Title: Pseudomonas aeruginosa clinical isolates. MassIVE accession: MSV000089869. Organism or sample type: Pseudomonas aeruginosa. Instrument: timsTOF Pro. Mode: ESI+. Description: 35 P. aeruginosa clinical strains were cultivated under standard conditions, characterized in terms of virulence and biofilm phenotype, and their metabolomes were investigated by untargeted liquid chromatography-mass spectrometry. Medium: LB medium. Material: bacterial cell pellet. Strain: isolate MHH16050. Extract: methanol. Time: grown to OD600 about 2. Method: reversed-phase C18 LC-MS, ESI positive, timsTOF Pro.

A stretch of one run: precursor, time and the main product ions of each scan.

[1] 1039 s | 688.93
strong (20-100%) | 688.93
weak (0-20%) | 91.46, 98.45, 142.15, 150.12, 150.13, 198.91, 272.89, 314.13, 332.16, 356.33, 366.02, 473.13, 686.91

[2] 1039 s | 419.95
strong (20-100%) | 419.95
weak (0-20%) | 46.93, 83.56, 89.55, 91.46, 151.18, 156.95, 174.55, 196.78, 229.86, 250.91, 256.88, 294.97, 356.30

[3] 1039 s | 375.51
strong (20-100%) | 121.33, 375.51
weak (0-20%) | 68.71, 69.74, 127.75, 155.12, 156.08, 156.95, 215.87, 218.89, 222.66, 248.85, 375.48, 375.56

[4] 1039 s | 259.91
strong (20-100%) | 146.12, 174.97, 259.91
weak (0-20%) | 55.84, 93.52, 104.42, 109.43, 119.33, 130.23, 142.15, 147.12, 148.13, 187.92, 259.94

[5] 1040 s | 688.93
strong (20-100%) | 688.93
weak (0-20%) | 53.81, 67.71, 70.73, 81.51, 83.56, 155.08, 181.96, 229.86, 270.91, 331.14, 453.77, 600.82, 653.70

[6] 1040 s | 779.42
strong (20-100%) | 779.43
weak (0-20%) | 55.85, 69.74, 71.74, 81.64, 89.47, 111.35, 155.07, 194.83, 226.70, 286.94, 419.90, 509.13, 690.92

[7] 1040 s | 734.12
strong (20-100%) | 734.13
weak (0-20%) | 121.22, 125.26, 142.15, 143.15, 155.07, 156.95, 183.97, 214.87, 259.86, 304.70, 323.16, 527.42, 645.82

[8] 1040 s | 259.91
strong (20-100%) | 146.12, 147.12, 259.91
weak (0-20%) | 79.64, 98.48, 116.32, 118.32, 129.23, 174.97, 174.98, 175.04, 186.91, 187.92, 241.92

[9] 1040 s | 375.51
strong (20-100%) | 375.51
weak (0-20%) | 67.74, 72.69, 79.59, 91.46, 91.54, 103.43, 172.06, 175.97, 207.90, 248.85, 300.97, 304.05, 375.48

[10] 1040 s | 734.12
strong (20-100%) | 734.12
weak (0-20%) | 53.81, 107.43, 127.23, 155.08, 158.95, 198.91, 199.91, 286.94, 375.46, 432.04, 645.81, 646.85, 734.17

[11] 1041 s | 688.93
strong (20-100%) | 688.93
weak (0-20%) | 91.45, 139.18, 142.15, 144.11, 194.84, 222.67, 226.71, 242.86, 258.86, 375.46, 375.52, 431.72, 600.82

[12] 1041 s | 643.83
strong (20-100%) | 643.83
weak (0-20%) | 68.70, 83.56, 98.45, 108.30, 112.35, 125.15, 128.22, 198.91, 214.86, 236.71, 325.18, 331.19, 371.39

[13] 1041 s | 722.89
strong (20-100%) | 578.56, 579.58
weak (0-20%) | 55.84, 67.74, 69.74, 71.74, 83.63, 95.53, 97.53, 107.43, 236.97, 265.00, 311.13, 580.61

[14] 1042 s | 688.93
strong (20-100%) | 688.93
weak (0-20%) | 112.35, 127.23, 142.15, 143.02, 194.94, 209.91, 242.86, 245.63, 258.86, 286.94, 331.14, 554.79, 601.85

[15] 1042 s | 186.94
strong (20-100%) | 77.64, 186.94
weak (0-20%) | 55.83, 58.83, 68.73, 78.60, 83.63, 97.53, 107.43, 116.32, 129.22, 130.21, 142.05, 158.05

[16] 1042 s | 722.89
strong (20-100%) | 95.53, 578.56, 579.58
weak (0-20%) | 55.84, 57.84, 69.74, 81.64, 83.63, 86.62, 93.53, 107.43, 265.01, 339.30, 580.61

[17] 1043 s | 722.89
strong (20-100%) | 578.56, 579.58
weak (0-20%) | 55.84, 69.74, 81.63, 83.63, 93.53, 95.53, 99.40, 121.33, 149.18, 265.00, 280.04, 580.61

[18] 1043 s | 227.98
strong (20-100%) | 57.84, 102.48, 227.99
weak (0-20%) | 58.84, 68.67, 86.62, 88.58, 91.45, 103.35, 116.38, 152.09, 154.14, 180.98, 227.96

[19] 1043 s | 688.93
strong (20-100%) | 688.93
weak (0-20%) | 82.60, 111.35, 112.35, 127.23, 139.17, 155.08, 163.97, 170.99, 214.69, 216.69, 300.72, 601.84, 688.89

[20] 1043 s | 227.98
strong (20-100%) | 227.98
weak (0-20%) | 55.85, 57.84, 59.79, 83.60, 85.63, 88.58, 89.57, 89.58, 91.46, 95.53, 102.48, 111.43, 116.38

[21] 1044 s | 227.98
strong (20-100%) | 88.58, 227.99
weak (0-20%) | 55.81, 55.85, 57.84, 67.74, 71.74, 77.64, 85.63, 91.46, 100.48, 107.43, 130.29, 142.21

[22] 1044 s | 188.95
strong (20-100%) | 91.53, 171.02, 188.95
weak (0-20%) | 58.83, 73.70, 115.33, 116.34, 117.34, 118.32, 128.23, 137.18, 143.16, 154.08, 156.07

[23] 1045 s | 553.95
strong (20-100%) | 553.95
weak (0-20%) | 81.63, 83.56, 90.55, 123.26, 126.20, 156.08, 196.85, 214.87, 239.77, 396.45, 474.68, 553.93, 554.00

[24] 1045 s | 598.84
strong (20-100%) | 142.15, 598.84
weak (0-20%) | 85.60, 98.45, 106.42, 112.35, 160.05, 171.98, 182.92, 345.90, 371.40, 395.33, 396.22, 479.64

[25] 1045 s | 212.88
strong (20-100%) | 93.52, 169.01, 212.88
weak (0-20%) | 81.51, 101.33, 142.21, 143.02, 156.95, 170.01, 171.01, 181.97, 197.90

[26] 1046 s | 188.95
strong (20-100%) | 171.02, 188.95
weak (0-20%) | 57.74, 83.63, 90.53, 91.53, 116.32, 117.32, 118.32, 129.22, 131.22, 142.15, 143.15, 156.07

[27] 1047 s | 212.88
strong (20-100%) | 169.01, 170.01, 171.01, 197.90, 212.88
weak (0-20%) | 101.42, 113.37, 118.32, 142.15, 144.16, 168.01, 198.90

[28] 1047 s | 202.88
strong (20-100%) | 184.93, 202.88
weak (0-20%) | 76.63, 77.64, 89.53, 105.41, 110.39, 114.33, 117.32, 130.19, 130.21, 131.19, 183.93, 185.93

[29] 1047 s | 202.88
strong (20-100%) | 184.93, 202.88
weak (0-20%) | 60.79, 78.63, 82.59, 85.49, 102.48, 113.34, 129.22, 130.23, 140.15, 141.15, 144.05, 185.93

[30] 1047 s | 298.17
strong (20-100%) | 298.17
weak (0-20%) | 46.92, 46.93, 57.84, 58.83, 74.72, 75.72, 81.63, 83.63, 95.53, 113.39, 162.02, 298.03, 298.04

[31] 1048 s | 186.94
strong (20-100%) | 186.94
weak (0-20%) | 60.68, 65.74, 77.64, 90.52, 104.42, 118.32, 120.28, 128.29, 130.21, 132.20, 135.21, 142.15, 146.12

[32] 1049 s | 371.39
strong (20-100%) | 371.39
weak (0-20%) | 84.63, 91.46, 119.33, 124.33, 129.23, 142.11, 153.08, 162.87, 269.99, 297.46, 331.20, 356.33, 369.46

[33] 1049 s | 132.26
strong (20-100%) | 86.62
weak (0-20%) | 63.65, 69.74, 105.39, 105.43

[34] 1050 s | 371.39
strong (20-100%) | 371.39
weak (0-20%) | 57.84, 71.74, 89.56, 97.50, 105.43, 129.23, 133.23, 134.17, 137.25, 238.86, 256.86, 271.80, 371.51

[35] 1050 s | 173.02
strong (20-100%) | 77.64, 173.02
weak (0-20%) | 68.73, 77.61, 79.64, 103.43, 105.39, 105.40, 107.43, 109.43, 132.23, 144.14, 171.02, 173.04

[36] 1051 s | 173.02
strong (20-100%) | 173.02
weak (0-20%) | 67.74, 78.63, 91.53, 95.53, 99.44, 105.42, 106.42, 109.43, 118.32, 120.32, 132.22, 169.01, 171.02

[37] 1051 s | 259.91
strong (20-100%) | 146.12, 259.91
weak (0-20%) | 63.70, 78.64, 81.51, 95.53, 104.42, 123.21, 130.19, 137.04, 147.12, 161.02, 174.91, 174.97

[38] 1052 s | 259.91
strong (20-100%) | 146.12, 174.97, 259.91
weak (0-20%) | 55.85, 84.62, 86.62, 91.53, 93.52, 105.39, 118.32, 147.12, 147.17, 187.92, 201.89

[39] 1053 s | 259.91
strong (20-100%) | 146.12, 174.97, 259.91
weak (0-20%) | 91.53, 104.42, 117.32, 118.33, 123.30, 130.23, 147.11, 147.12, 175.97, 187.92, 241.84

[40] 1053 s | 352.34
strong (20-100%) | 81.58, 165.07, 193.94
weak (0-20%) | 87.56, 91.45, 94.48, 97.53, 99.39, 113.38, 113.43, 194.95, 195.93, 209.89, 331.18

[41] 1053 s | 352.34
strong (20-100%) | 81.58, 94.48, 193.94
weak (0-20%) | 81.51, 82.58, 95.48, 122.28, 123.30, 127.29, 136.20, 150.13, 156.95, 165.07, 209.90

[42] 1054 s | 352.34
strong (20-100%) | 81.58, 94.48, 165.07, 193.95
weak (0-20%) | 61.75, 95.48, 108.38, 109.38, 122.28, 136.20, 150.13, 191.93, 194.95, 209.90

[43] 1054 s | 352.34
strong (20-100%) | 81.58, 165.07, 193.95
weak (0-20%) | 91.46, 94.48, 95.48, 108.38, 109.38, 122.29, 136.20, 150.13, 166.06, 194.95, 209.89

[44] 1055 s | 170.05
strong (20-100%) | 55.84, 78.64, 79.64, 81.63, 83.63, 84.62, 91.53, 93.53, 107.43, 135.21
weak (0-20%) | 55.81, 83.60, 95.53, 117.34

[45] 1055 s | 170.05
strong (20-100%) | 51.85, 55.85, 65.75, 67.74, 79.64, 81.64, 91.53, 93.53, 105.40, 107.43, 110.41, 111.39, 125.30, 135.21

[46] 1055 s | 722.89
strong (20-100%) | 578.56, 579.58
weak (0-20%) | 55.84, 69.74, 71.74, 81.63, 95.53, 97.53, 109.43, 135.25, 236.97, 265.00, 280.04, 580.61

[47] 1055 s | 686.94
strong (20-100%) | 81.58, 165.07, 193.94, 209.89
weak (0-20%) | 83.57, 94.48, 122.28, 150.13, 166.07, 192.94, 194.95, 306.09, 350.31, 352.34

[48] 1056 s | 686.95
strong (20-100%) | 81.58, 165.07, 193.95, 209.89
weak (0-20%) | 94.48, 136.20, 150.13, 164.06, 166.07, 191.94, 192.94, 306.09, 350.31, 352.34

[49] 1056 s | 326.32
strong (20-100%) | 58.83, 326.32
weak (0-20%) | 46.92, 57.84, 77.61, 99.39, 101.31, 127.26, 156.95, 172.00, 186.08, 243.15, 326.19, 326.21

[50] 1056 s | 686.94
strong (20-100%) | 81.58, 165.07, 193.95, 209.89, 352.34
weak (0-20%) | 122.28, 150.13, 164.06, 166.06, 192.94, 192.98, 194.95, 210.90, 350.31

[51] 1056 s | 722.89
strong (20-100%) | 55.84, 578.56, 579.58
weak (0-20%) | 57.84, 69.74, 79.64, 81.64, 93.53, 95.53, 121.34, 265.00, 280.04, 339.30, 580.60

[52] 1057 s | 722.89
strong (20-100%) | 69.74, 578.56, 579.58
weak (0-20%) | 55.85, 81.63, 83.63, 93.53, 95.53, 96.53, 97.53, 107.43, 236.96, 280.04, 580.60

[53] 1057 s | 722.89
strong (20-100%) | 578.56, 579.58
weak (0-20%) | 55.84, 67.74, 69.74, 81.64, 89.56, 97.53, 109.43, 121.33, 135.25, 142.12, 280.04, 580.61

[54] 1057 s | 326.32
strong (20-100%) | 326.32
weak (0-20%) | 46.93, 57.84, 63.73, 77.61, 95.53, 99.39, 107.39, 159.05, 172.00, 172.99, 186.08, 281.06, 326.19

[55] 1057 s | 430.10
strong (20-100%) | 430.10
weak (0-20%) | 91.46, 101.47, 133.14, 134.23, 149.06, 155.11, 158.95, 165.07, 174.94, 193.94, 226.71, 292.67, 430.05

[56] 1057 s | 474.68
strong (20-100%) | 474.68
weak (0-20%) | 57.84, 137.09, 146.10, 229.90, 292.67, 311.02, 337.21, 378.48, 408.67, 474.52, 474.73

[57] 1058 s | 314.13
strong (20-100%) | 159.05, 171.99, 314.13
weak (0-20%) | 81.63, 82.63, 117.32, 128.25, 130.24, 158.05, 160.05, 173.00, 185.95, 197.92, 314.10

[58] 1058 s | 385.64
strong (20-100%) | 385.52, 385.64
weak (0-20%) | 105.40, 131.24, 136.19, 155.07

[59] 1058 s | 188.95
strong (20-100%) | 171.02, 188.95
weak (0-20%) | 83.63, 91.53, 97.53, 105.40, 116.32, 117.32, 141.69, 143.15, 144.16, 169.01, 170.04, 172.01

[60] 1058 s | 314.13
strong (20-100%) | 159.05, 172.00, 314.13
weak (0-20%) | 69.71, 70.73, 130.23, 146.12, 151.11, 160.05, 173.00, 183.79, 185.95, 239.99, 314.23
